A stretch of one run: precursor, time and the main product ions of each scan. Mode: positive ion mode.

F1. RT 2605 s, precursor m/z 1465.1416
MAIN PEAKS (>20%): m/z 704.5903,705.5955,760.6074,761.6371,943.7031
OTHER PEAKS (<20%): m/z 730.6436,731.6990,734.5927,774.7046,775.6958,917.7317,944.6577,945.7507,1406.1732

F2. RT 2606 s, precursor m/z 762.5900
MAIN PEAKS (>20%): m/z 184.0726,185.0763
OTHER PEAKS (<20%): m/z 186.0770

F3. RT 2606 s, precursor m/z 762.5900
MAIN PEAKS (>20%): m/z 184.0135,184.9945
OTHER PEAKS (<20%): m/z 185.9965

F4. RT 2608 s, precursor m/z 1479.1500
MAIN PEAKS (>20%): m/z 718.6183,719.6018,760.6318,761.6151
OTHER PEAKS (<20%): m/z 692.6500,732.6946,733.6196,735.7037,744.5433,745.7017,774.6439,775.6597,944.6696,1420.1478

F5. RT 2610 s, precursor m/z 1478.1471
MAIN PEAKS (>20%): m/z 718.5942,760.5847
OTHER PEAKS (<20%): m/z 692.6500,716.5522,717.6017,732.6149,734.6503,744.5615,761.6752,774.6091,786.6130,901.5687,943.7450,1419.0999

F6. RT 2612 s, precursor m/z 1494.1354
MAIN PEAKS (>20%): m/z 734.5998,760.6202
OTHER PEAKS (<20%): m/z 733.7119,748.6224,761.6233,774.6254,917.7374,943.6923,1435.0890

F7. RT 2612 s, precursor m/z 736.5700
MAIN PEAKS (>20%): m/z 184.0726,185.0762
OTHER PEAKS (<20%): m/z 124.9993,186.0770

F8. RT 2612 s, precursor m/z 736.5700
MAIN PEAKS (>20%): m/z 184.0148,185.0022
OTHER PEAKS (<20%): m/z 186.0149

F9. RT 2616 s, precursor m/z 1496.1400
MAIN PEAKS (>20%): m/z 734.5868,735.6139,736.6125,760.6299,761.6322,762.6085
OTHER PEAKS (<20%): m/z 748.6061,749.6367,750.6376,774.6722,775.6448,776.6458,944.7634,1437.0970

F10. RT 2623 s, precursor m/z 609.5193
MAIN PEAKS (>20%): m/z 279.2340,355.1234,591.5394
OTHER PEAKS (<20%): m/z 135.1328,261.2422,269.2097,281.2275,285.2045,305.2099,311.3095,517.5681,535.5157,553.3600,592.3168

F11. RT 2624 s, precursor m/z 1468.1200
MAIN PEAKS (>20%): m/z 734.6334
OTHER PEAKS (<20%): m/z 706.5531,707.6180,708.6436,733.7195,735.6937,748.6245,760.6212,761.6357,762.6589,917.6659,1409.1608

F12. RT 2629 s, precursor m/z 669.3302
MAIN PEAKS (>20%): m/z 295.2640,339.9717,652.2295
OTHER PEAKS (<20%): m/z 277.2153

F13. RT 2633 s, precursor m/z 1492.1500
MAIN PEAKS (>20%): m/z 706.5924,732.5820,760.5947
OTHER PEAKS (<20%): m/z 731.6227,734.6554,746.5247,758.6084,761.6113,774.6292,786.6179,915.6921,943.7596,944.6477,1433.2352

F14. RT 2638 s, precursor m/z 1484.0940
MAIN PEAKS (>20%): m/z 704.6598,721.5438,734.5776,735.6544,736.8011,748.3306,749.6626,750.7288,762.7422
OTHER PEAKS (<20%): m/z 718.5597,739.6095,766.7780,768.6736,775.7534

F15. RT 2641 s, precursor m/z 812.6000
MAIN PEAKS (>20%): m/z 184.0055
OTHER PEAKS (<20%): m/z 184.9742,185.9731,627.5428,752.5399,753.5280

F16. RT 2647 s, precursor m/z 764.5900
MAIN PEAKS (>20%): m/z 184.0163,185.0055,186.0121,623.5508
OTHER PEAKS (<20%): m/z 186.9980,188.0898,378.2462,379.2912,609.5216,705.5225,721.5186,746.5099

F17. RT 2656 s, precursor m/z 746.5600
MAIN PEAKS (>20%): m/z 184.0047,703.4758
OTHER PEAKS (<20%): m/z 184.9991,186.0611,577.5323,605.5443

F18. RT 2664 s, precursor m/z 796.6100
MAIN PEAKS (>20%): m/z 184.0143
OTHER PEAKS (<20%): m/z 184.9789,186.0310,654.5836,655.5837,737.5414

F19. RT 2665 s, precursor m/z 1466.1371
MAIN PEAKS (>20%): m/z 706.6322,760.6399
OTHER PEAKS (<20%): m/z 705.6771,707.5604,720.6599,732.6482,734.6307,748.6707,761.6227,774.6525,889.7423,943.7245,944.7405,1407.1598

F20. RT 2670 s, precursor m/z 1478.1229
MAIN PEAKS (>20%): m/z 718.5883,760.5765
OTHER PEAKS (<20%): m/z 692.5635,716.6304,717.6385,732.5622,734.6677,744.5923,761.5975,762.6815,774.6548,786.6788,943.6095,1419.1036

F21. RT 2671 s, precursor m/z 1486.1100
MAIN PEAKS (>20%): m/z 692.6965,706.6798,716.5831,718.5598,744.5814,768.6636,770.6885,780.6068,782.7955,794.7053,1427.4315
OTHER PEAKS (<20%): m/z 720.6858,736.5432,796.7380

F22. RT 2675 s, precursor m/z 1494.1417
MAIN PEAKS (>20%): m/z 734.6066,760.6166
OTHER PEAKS (<20%): m/z 707.6331,732.6865,733.6994,748.6151,761.5835,762.6095,774.7023,775.6880,917.7670,943.6509,1435.1600

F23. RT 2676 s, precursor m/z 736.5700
MAIN PEAKS (>20%): m/z 184.0065,185.0009
OTHER PEAKS (<20%): m/z 186.0176

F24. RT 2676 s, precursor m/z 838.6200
MAIN PEAKS (>20%): m/z 184.0102,185.0037,653.5916
OTHER PEAKS (<20%): m/z 186.0481

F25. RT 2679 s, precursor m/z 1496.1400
MAIN PEAKS (>20%): m/z 734.6011,735.6066,736.6245,760.6334,761.6234,762.6318
OTHER PEAKS (<20%): m/z 748.5958,749.6368,750.6077,774.7833,775.6292,776.6344,944.7826,1437.1733

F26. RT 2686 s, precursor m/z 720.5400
MAIN PEAKS (>20%): m/z 184.0131,579.5316
OTHER PEAKS (<20%): m/z 184.9921,577.5832,578.5908,580.1483

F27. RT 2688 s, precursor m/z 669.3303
MAIN PEAKS (>20%): m/z 295.2746,339.9825,652.2443
OTHER PEAKS (<20%): m/z 277.2884

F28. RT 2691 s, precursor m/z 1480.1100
MAIN PEAKS (>20%): m/z 718.6863,719.6334,720.6052,732.6738,734.6068,746.7112,748.6642,760.6631,761.6516,762.6198,774.6506
OTHER PEAKS (<20%): m/z 706.6840,733.7042,775.8104

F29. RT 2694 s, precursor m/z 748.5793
MAIN PEAKS (>20%): m/z 184.0174,364.2502,385.2626
OTHER PEAKS (<20%): m/z 184.8651,390.2846,605.4338,607.5596,730.5418

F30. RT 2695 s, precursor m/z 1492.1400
MAIN PEAKS (>20%): m/z 732.5943,760.6034
OTHER PEAKS (<20%): m/z 706.5799,731.9617,733.4366,734.7175,746.6815,758.6010,761.5990,774.6229,786.6893,915.6063,943.6509,1433.1024

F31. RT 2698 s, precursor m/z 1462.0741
MAIN PEAKS (>20%): m/z 577.5657,603.6194,692.5372,706.6553,718.5787,730.6445,732.5889,744.6534,746.5723,758.7019,770.6868,884.7638,885.6597,1403.0446

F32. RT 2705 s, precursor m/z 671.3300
MAIN PEAKS (>20%): m/z 295.2541,297.3028,654.1921
OTHER PEAKS (<20%): m/z 296.2437,340.0597,340.9821,342.0778,578.3972,615.5538,654.9292

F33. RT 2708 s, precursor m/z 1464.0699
MAIN PEAKS (>20%): m/z 703.7587,704.6589,732.6617,734.6660,745.6810,746.6259,760.7106,761.7085,943.7488,944.7939
OTHER PEAKS (<20%): m/z 706.4482,718.7906,730.8619,774.6819

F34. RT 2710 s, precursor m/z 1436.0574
MAIN PEAKS (>20%): m/z 577.5159,692.6463,706.4255,716.5388,718.6468,719.6230,720.4727,730.6293,732.6100,733.6530,744.7267,746.5631,760.5938,915.6364

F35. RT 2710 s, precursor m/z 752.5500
MAIN PEAKS (>20%): m/z 390.2648,611.5344
OTHER PEAKS (<20%): m/z 360.2585,363.2736,364.2396,365.2441,366.2495,388.2739,389.2766,391.2548,392.2819,393.2861,394.2953,734.5574

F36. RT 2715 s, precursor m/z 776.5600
MAIN PEAKS (>20%): m/z 184.0223,387.2904,390.2669,418.3192,758.5844
OTHER PEAKS (<20%): m/z 185.0301,186.0062,359.2601,364.2538,392.3774,413.2970,416.2950,591.5732,635.5442

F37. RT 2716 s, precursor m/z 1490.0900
MAIN PEAKS (>20%): m/z 704.6748,730.7277,732.5833,758.5567,760.5974,774.6813,786.7471,969.7651
OTHER PEAKS (<20%): m/z 703.7283,718.5649,744.6669,770.7686,787.6730,970.7679

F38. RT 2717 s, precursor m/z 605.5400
MAIN PEAKS (>20%): m/z 247.2029,265.2213,266.2166,267.2119
OTHER PEAKS (<20%): m/z 135.0605,149.0621,151.1009,248.2131,321.2712,322.2689,323.2679,530.5340,531.5547,549.4525

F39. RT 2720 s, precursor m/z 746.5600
MAIN PEAKS (>20%): m/z 605.5513
OTHER PEAKS (<20%): m/z 184.0386,603.6156,604.6387,606.1776

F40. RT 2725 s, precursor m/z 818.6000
MAIN PEAKS (>20%): m/z 184.0290,633.6157,677.5669
OTHER PEAKS (<20%): m/z 184.8467,508.3969,550.3417,552.4390,678.2169,758.5687,759.5511,800.6313

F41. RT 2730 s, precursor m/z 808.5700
MAIN PEAKS (>20%): m/z 184.0308,749.5500
OTHER PEAKS (<20%): m/z 184.9040,625.5638,653.6030,750.4994

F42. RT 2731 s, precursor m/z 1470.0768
MAIN PEAKS (>20%): m/z 707.6406,734.7234,735.7062,736.7159,749.7041,763.7173
OTHER PEAKS (<20%): m/z 690.5804,709.7203,722.7755,748.7677,754.7148,762.6085,780.5660,1323.9159

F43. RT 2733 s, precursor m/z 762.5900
MAIN PEAKS (>20%): m/z 184.0373,185.0109
OTHER PEAKS (<20%): m/z 186.0355,378.2546,385.2608,577.6450

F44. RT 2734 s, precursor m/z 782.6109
MAIN PEAKS (>20%): m/z 184.0211,723.5071
OTHER PEAKS (<20%): m/z 599.5222,627.5685,641.5660,724.2237

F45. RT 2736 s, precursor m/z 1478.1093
MAIN PEAKS (>20%): m/z 718.6082,760.6029
OTHER PEAKS (<20%): m/z 692.6443,717.8176,732.6105,734.6516,744.6161,746.6605,761.6385,774.5924,786.6631,901.7400,943.7134,1419.1692

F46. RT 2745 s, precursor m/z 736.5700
MAIN PEAKS (>20%): m/z 184.0075,184.9961
OTHER PEAKS (<20%): m/z 186.0049,378.2960,693.4935

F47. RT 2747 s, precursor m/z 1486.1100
MAIN PEAKS (>20%): m/z 627.5656,690.5341,692.6303,704.5364,718.6521,744.6528,768.5896,770.7279,782.7308,794.7388,796.7706,808.7118,901.8751
OTHER PEAKS (<20%): m/z 577.6292

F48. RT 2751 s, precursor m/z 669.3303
MAIN PEAKS (>20%): m/z 295.2485,339.9554,652.2293
OTHER PEAKS (<20%): m/z 277.2222,557.3925,613.4314,650.8822

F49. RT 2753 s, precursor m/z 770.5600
MAIN PEAKS (>20%): m/z 628.6327,629.5549
OTHER PEAKS (<20%): m/z 184.0273,627.6060,630.3629

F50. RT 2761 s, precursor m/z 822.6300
MAIN PEAKS (>20%): m/z 184.0313
OTHER PEAKS (<20%): m/z 185.0014,185.9802,555.3857,639.5508,680.6464,681.5901,763.5327

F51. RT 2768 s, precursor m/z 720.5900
MAIN PEAKS (>20%): m/z 184.0186,579.5566
OTHER PEAKS (<20%): m/z 185.0047,186.0067,280.2548,577.5450,578.5629

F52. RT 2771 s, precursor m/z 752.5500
MAIN PEAKS (>20%): m/z 363.2901,364.2501,390.2800,611.5829,734.5729
OTHER PEAKS (<20%): m/z 360.2585,365.2686,366.2706,388.3166,389.3613,391.2731,392.2905,393.3024,394.2916

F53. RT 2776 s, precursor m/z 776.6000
MAIN PEAKS (>20%): m/z 184.0166,184.9966,390.2549
OTHER PEAKS (<20%): m/z 186.0172,364.2590,385.2642,387.2794,391.1989,392.2795,418.3129,591.5634,635.5704,758.5473

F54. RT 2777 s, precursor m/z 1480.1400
MAIN PEAKS (>20%): m/z 718.6016,719.6083,720.6036,734.6952,745.7065,746.7060,760.5887,761.6329,762.6205,774.6818,1421.1780
OTHER PEAKS (<20%): m/z 732.7245,733.6392,735.6290

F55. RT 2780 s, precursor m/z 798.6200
MAIN PEAKS (>20%): m/z 184.0672,185.0549
OTHER PEAKS (<20%): m/z 186.0491,655.6334,657.6328,738.5955,739.5726,755.6547

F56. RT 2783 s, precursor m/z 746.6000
MAIN PEAKS (>20%): m/z 184.0119,605.5435
OTHER PEAKS (<20%): m/z 184.9776,185.9940,505.3582,506.3308,604.5658

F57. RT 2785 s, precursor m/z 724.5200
MAIN PEAKS (>20%): m/z 361.2831,364.2655
OTHER PEAKS (<20%): m/z 706.5568

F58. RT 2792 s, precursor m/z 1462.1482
MAIN PEAKS (>20%): m/z 718.5879,744.6063
OTHER PEAKS (<20%): m/z 732.6194,758.6981,901.7368,927.6711,1403.1331

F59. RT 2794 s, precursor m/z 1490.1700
MAIN PEAKS (>20%): m/z 744.6183,745.6180,746.6222
OTHER PEAKS (<20%): m/z 719.6829,720.5926,758.6276,759.6644,760.7125,771.6882,772.6502,927.7567,928.7253,929.6915,1431.1335

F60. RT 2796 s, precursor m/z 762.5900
MAIN PEAKS (>20%): m/z 184.0352,185.0144
OTHER PEAKS (<20%): m/z 186.0206,378.3337

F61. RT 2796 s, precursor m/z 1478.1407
MAIN PEAKS (>20%): m/z 718.5934,734.6799,744.6737,760.5856
OTHER PEAKS (<20%): m/z 732.6678,733.6824,745.6908,748.6127,758.7384,761.8064,774.6046,901.6965,943.7384,1419.0750

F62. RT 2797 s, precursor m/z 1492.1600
MAIN PEAKS (>20%): m/z 718.6593,732.6989,744.5945,746.6427,747.6326,748.5922,774.6206
OTHER PEAKS (<20%): m/z 745.7113,760.6140,762.7462,788.6069,901.7427,957.6969,1433.0922

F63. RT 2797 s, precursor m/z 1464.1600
MAIN PEAKS (>20%): m/z 718.6299,719.6229,720.6318,744.6584,745.6421,746.6495
OTHER PEAKS (<20%): m/z 732.7174,733.6571,734.7210,758.7885,759.7343,760.7344,929.7753,1405.2335

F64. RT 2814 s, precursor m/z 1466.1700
MAIN PEAKS (>20%): m/z 718.5968,719.6143,720.6116,746.6373,747.6539,748.6416
OTHER PEAKS (<20%): m/z 721.6024,732.6702,734.6134,745.7041,760.6608,761.7458,762.7374,1407.1389

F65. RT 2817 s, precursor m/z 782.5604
MAIN PEAKS (>20%): m/z 184.0006,627.5432,723.4995
OTHER PEAKS (<20%): m/z 599.5280,628.2227,641.5734

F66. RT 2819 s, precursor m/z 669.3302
MAIN PEAKS (>20%): m/z 295.2379,339.9619,613.4346,652.1967
OTHER PEAKS (<20%): m/z 277.2672,545.4839,557.2861,614.1483,650.7294

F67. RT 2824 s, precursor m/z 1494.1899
MAIN PEAKS (>20%): m/z 746.6285,747.6346,748.6265,760.6073
OTHER PEAKS (<20%): m/z 719.5984,720.5890,734.5806,749.6432,761.6355,762.6483,774.6315,775.6140,930.7667,1435.1428

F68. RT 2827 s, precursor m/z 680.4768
MAIN PEAKS (>20%): m/z 624.5257,663.5101
OTHER PEAKS (<20%): m/z 184.0347,331.2179,393.4162,495.3889,535.6334,557.4502,567.3873,568.4926,575.3526,606.7036,623.4949,662.4767

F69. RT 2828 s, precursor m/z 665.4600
MAIN PEAKS (>20%): m/z 608.5438,609.4208
OTHER PEAKS (<20%): m/z 552.3817,553.3630,610.1962

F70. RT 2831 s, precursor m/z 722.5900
MAIN PEAKS (>20%): m/z 184.0479,185.0479,663.5071
OTHER PEAKS (<20%): m/z 186.0168,359.2720,364.2479,705.5838

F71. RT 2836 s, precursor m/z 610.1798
MAIN PEAKS (>20%): m/z 221.0833,285.0083,299.0604,355.0682
OTHER PEAKS (<20%): m/z 149.0442,239.0937,281.0499,344.9749,400.9828,415.0342,418.9930,496.2664,497.2697,498.2723

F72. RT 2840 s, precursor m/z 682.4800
MAIN PEAKS (>20%): m/z 264.2603,502.5004,520.5637,536.5735
OTHER PEAKS (<20%): m/z 266.2727,345.3127,504.6631,547.8911,558.6458,626.3959,664.8083,665.7625,674.2053,682.4860

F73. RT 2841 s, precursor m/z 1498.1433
MAIN PEAKS (>20%): m/z 722.6993,736.7065,746.6315,748.6542,749.6174,750.5599,762.6685,794.7061
OTHER PEAKS (<20%): m/z 735.6573,763.8411,776.7846,777.6843,977.8900,978.9303

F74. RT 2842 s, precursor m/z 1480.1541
MAIN PEAKS (>20%): m/z 720.6062,734.6114,746.6243,760.6130
OTHER PEAKS (<20%): m/z 718.6278,719.5961,733.7302,747.6752,748.5640,761.6453,762.6296,774.7452,943.6736,1421.1633

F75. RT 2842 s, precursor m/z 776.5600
MAIN PEAKS (>20%): m/z 385.2501,392.2703
OTHER PEAKS (<20%): m/z 184.0169,184.9997,390.2488,635.5596,663.4827,758.5792

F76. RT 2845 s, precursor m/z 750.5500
MAIN PEAKS (>20%): m/z 184.0566,364.2314,387.2933,390.2787,392.2843,732.5739
OTHER PEAKS (<20%): m/z 185.0621,186.0404,187.0271,359.2593,361.2871,365.3384,609.5703,663.5617

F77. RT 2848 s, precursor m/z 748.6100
MAIN PEAKS (>20%): m/z 184.0364,185.0243
OTHER PEAKS (<20%): m/z 186.0243,364.3633

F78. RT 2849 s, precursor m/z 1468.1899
MAIN PEAKS (>20%): m/z 720.6238,721.6161,722.6290,746.6573,747.6351,748.6199
OTHER PEAKS (<20%): m/z 734.7527,735.6483,736.6422,760.6743,761.6354,762.7208,931.7860,1409.1801

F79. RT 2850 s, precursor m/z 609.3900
MAIN PEAKS (>20%): m/z 355.0732,552.3998,553.3446
OTHER PEAKS (<20%): m/z 496.3093,497.2967,554.0271

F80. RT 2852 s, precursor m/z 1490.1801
MAIN PEAKS (>20%): m/z 744.6061,746.6339
OTHER PEAKS (<20%): m/z 718.6189,720.6137,732.7286,745.6919,758.6239,760.6998,770.6332,772.6373,927.6700,929.7257,1431.1998

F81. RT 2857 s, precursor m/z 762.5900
MAIN PEAKS (>20%): m/z 184.0200,185.0125
OTHER PEAKS (<20%): m/z 185.9930,378.2428,577.6128

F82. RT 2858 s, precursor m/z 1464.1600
MAIN PEAKS (>20%): m/z 718.5879,720.6278,744.5983,746.6327
OTHER PEAKS (<20%): m/z 719.6620,732.6395,734.5990,745.6860,758.6187,760.6231,901.8051,927.6788,929.7339,1405.2053

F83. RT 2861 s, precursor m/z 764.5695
MAIN PEAKS (>20%): m/z 184.0417,378.2577,387.2756,392.3608,623.5818
OTHER PEAKS (<20%): m/z 185.0216,186.1645,373.3472,379.2722,404.2897,406.3209,579.5624,663.4844,746.5882

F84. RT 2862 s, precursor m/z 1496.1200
MAIN PEAKS (>20%): m/z 746.6857,747.6892,748.6407,749.6792,750.6113
OTHER PEAKS (<20%): m/z 720.6606,721.7084,722.7280,735.7195,760.7301,761.6239,762.6793,763.7531,775.6156

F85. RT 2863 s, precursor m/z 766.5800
MAIN PEAKS (>20%): m/z 184.0072,625.5711,707.5236
OTHER PEAKS (<20%): m/z 526.3499,723.5211

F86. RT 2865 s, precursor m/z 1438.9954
MAIN PEAKS (>20%): m/z 718.6072,719.6310,720.6265,721.6053
OTHER PEAKS (<20%): m/z 692.5410,732.6625,733.6984,734.6652,735.7237,746.6493,747.6484,902.6873,904.7224,1380.2065

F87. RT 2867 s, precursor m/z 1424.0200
MAIN PEAKS (>20%): m/z 704.5664,706.5546,718.6956,720.5884,746.6479,904.7859
OTHER PEAKS (<20%): m/z 678.5736,685.4850,705.5767,721.7419,889.6583,903.2339,903.9772,1365.3689

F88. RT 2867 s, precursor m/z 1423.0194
MAIN PEAKS (>20%): m/z 703.5598,718.6832,720.7197,903.7043
OTHER PEAKS (<20%): m/z 676.4401,679.5947,706.6158,747.7426,823.8522,885.7344,901.7146,904.6149

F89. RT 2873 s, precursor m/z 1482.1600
MAIN PEAKS (>20%): m/z 720.6051,721.6196,722.6172,735.7026,747.6299,760.6307,761.6262,762.6190
OTHER PEAKS (<20%): m/z 734.6161,736.6281,746.6306,748.6473,775.6205,1423.1470

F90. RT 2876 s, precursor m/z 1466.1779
MAIN PEAKS (>20%): m/z 720.6061,746.5978
OTHER PEAKS (<20%): m/z 719.9279,721.6650,734.5905,747.6090,760.6447,903.7439,929.7369,1407.0820

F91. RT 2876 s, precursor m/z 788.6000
MAIN PEAKS (>20%): m/z 184.0158
OTHER PEAKS (<20%): m/z 185.0176,185.9818,603.5654

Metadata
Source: Homo sapiens
Instrument: LTQ Orbitrap Velos
Preparation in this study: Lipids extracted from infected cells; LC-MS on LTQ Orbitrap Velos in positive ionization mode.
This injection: strain: 2B4; method: lipidomics, positive ionization, LTQ Orbitrap Velos; dose: MOI 5; time: 72 h post-infection; treatment: icSARS-CoV delta ORF6 mutant infection; material: cells
Dataset: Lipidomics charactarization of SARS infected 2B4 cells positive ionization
